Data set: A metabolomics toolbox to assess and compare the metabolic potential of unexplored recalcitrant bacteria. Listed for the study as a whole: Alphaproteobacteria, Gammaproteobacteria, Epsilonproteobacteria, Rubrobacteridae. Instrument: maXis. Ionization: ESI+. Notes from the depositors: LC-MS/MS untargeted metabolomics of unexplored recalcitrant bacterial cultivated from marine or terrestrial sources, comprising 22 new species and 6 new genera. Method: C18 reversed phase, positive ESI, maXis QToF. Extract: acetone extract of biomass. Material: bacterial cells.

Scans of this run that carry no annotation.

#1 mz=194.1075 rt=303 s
[56.965,91];
[96.996,165];
[115.007,118];
[116.049,82];
[118.054,82];
[125.055,75];
[127.060,301];
[136.065,999];
[145.070,520];
[155.039,138]

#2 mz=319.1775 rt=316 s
[70.065,63];
[93.045,55];
[110.071,174];
[194.130,70];
[235.120,147];
[250.119,62];
[319.178,999]

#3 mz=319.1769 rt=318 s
[70.065,76];
[110.072,161];
[194.127,55];
[235.119,152];
[250.119,83];
[319.177,999]

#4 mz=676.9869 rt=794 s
[272.982,176];
[274.978,92];
[348.990,999];
[349.993,124];
[350.988,918];
[351.990,44];
[352.984,120]

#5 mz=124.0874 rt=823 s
[83.061,107];
[84.960,45];
[122.097,46];
[124.087,999]

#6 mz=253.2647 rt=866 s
[85.076,50];
[253.264,999]

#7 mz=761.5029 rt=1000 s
[761.502,999]

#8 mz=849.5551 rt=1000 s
[849.553,999]

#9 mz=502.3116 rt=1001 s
[307.263,36];
[502.312,999]

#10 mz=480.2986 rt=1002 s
[307.264,60];
[480.298,999]

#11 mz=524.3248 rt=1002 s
[307.264,41];
[524.324,999]

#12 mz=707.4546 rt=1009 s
[707.359,37];
[707.454,999]

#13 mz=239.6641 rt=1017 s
[165.104,228];
[167.073,100];
[218.135,999];
[225.145,527];
[230.097,91]

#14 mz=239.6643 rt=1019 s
[105.057,66];
[154.113,53];
[165.105,190];
[167.073,159];
[174.080,53];
[181.087,47];
[204.121,61];
[218.135,999];
[225.145,576];
[230.096,100]

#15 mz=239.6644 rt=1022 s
[105.057,78];
[129.057,44];
[154.112,92];
[165.104,250];
[167.073,124];
[173.072,67];
[218.135,999];
[225.145,769];
[226.150,48];
[230.095,118]

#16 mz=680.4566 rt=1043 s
[412.211,20];
[680.450,999]

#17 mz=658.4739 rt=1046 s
[354.207,130];
[372.218,289];
[390.229,352];
[414.230,100];
[542.490,270];
[543.494,127];
[622.447,301];
[640.458,675];
[641.461,316];
[658.469,999]

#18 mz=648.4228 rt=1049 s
[125.936,79];
[648.424,999]

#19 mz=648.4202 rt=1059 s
[62.982,27];
[125.936,64];
[648.423,999]

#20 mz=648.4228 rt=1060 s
[125.937,34];
[648.424,999]

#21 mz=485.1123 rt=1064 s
[485.113,999]

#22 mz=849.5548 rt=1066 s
[648.425,33];
[849.554,999]

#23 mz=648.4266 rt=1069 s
[125.936,68];
[394.198,21];
[648.424,999]

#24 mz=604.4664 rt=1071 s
[82.065,107];
[96.081,39];
[150.022,48];
[250.253,433];
[251.257,74];
[332.226,999];
[333.229,190];
[334.225,44];
[568.438,32];
[586.450,59]

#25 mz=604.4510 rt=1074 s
[69.070,34];
[82.065,95];
[96.081,32];
[150.022,49];
[250.253,414];
[251.257,86];
[332.226,999];
[333.229,191];
[334.224,51];
[586.450,58]

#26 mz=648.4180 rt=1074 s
[125.936,45];
[648.423,999]

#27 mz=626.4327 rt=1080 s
[82.065,98];
[250.253,208];
[294.241,90];
[354.208,422];
[355.211,108];
[528.474,999];
[529.478,323];
[530.482,89];
[608.431,375];
[609.434,134]

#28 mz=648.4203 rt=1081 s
[125.936,47];
[394.200,13];
[436.210,15];
[648.422,999]

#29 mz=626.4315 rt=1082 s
[250.253,201];
[294.240,103];
[295.224,90];
[354.208,436];
[355.209,89];
[528.475,999];
[529.478,350];
[530.481,93];
[608.430,375];
[609.434,133]

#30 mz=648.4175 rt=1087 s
[125.936,49];
[394.198,15];
[648.424,999]

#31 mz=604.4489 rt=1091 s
[79.054,35];
[82.065,110];
[150.022,64];
[250.253,477];
[251.256,76];
[318.210,38];
[332.226,999];
[333.229,195];
[334.224,43];
[586.450,57]

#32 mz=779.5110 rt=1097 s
[184.074,22];
[779.512,999]

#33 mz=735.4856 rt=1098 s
[735.485,999]

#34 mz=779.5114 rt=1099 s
[779.512,999]

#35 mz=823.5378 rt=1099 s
[648.424,14];
[823.538,999]

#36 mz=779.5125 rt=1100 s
[184.073,18];
[779.512,999]

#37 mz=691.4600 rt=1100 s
[548.474,19];
[691.459,999]

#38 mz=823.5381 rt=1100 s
[823.538,999]

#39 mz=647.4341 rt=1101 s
[125.936,117];
[394.200,36];
[647.432,999]

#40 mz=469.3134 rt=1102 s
[467.290,269];
[467.792,144];
[469.313,999]

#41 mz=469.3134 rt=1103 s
[467.289,130];
[467.791,109];
[469.313,999]

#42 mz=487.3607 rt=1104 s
[487.361,999]

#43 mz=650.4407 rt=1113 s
[125.936,70];
[648.422,999];
[650.434,341]

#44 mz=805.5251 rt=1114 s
[803.039,62];
[803.541,53];
[805.526,999]

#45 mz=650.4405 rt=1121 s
[125.936,24];
[396.217,25];
[648.424,288];
[650.439,999]

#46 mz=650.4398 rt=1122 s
[648.422,212];
[650.439,999]

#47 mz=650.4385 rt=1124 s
[396.215,28];
[648.422,199];
[650.438,999]

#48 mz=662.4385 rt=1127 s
[125.936,31];
[662.440,999]

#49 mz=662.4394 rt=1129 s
[62.981,20];
[125.935,47];
[662.438,999]

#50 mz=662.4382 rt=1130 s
[125.936,59];
[394.197,20];
[662.439,999]

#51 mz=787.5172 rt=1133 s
[650.439,13];
[787.517,999]

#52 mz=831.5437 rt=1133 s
[551.302,10];
[623.325,6];
[831.542,999]

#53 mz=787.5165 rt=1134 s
[650.436,6];
[787.516,999]

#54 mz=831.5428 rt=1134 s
[551.303,7];
[831.543,999]

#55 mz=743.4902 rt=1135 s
[195.002,8];
[743.490,999]

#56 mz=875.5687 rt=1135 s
[595.329,10];
[875.569,999]

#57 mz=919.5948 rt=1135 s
[639.355,11];
[711.376,5];
[919.595,999]

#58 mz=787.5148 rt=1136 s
[507.276,7];
[787.516,999]

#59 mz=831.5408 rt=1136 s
[551.303,8];
[831.543,999]

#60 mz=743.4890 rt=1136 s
[743.491,999]
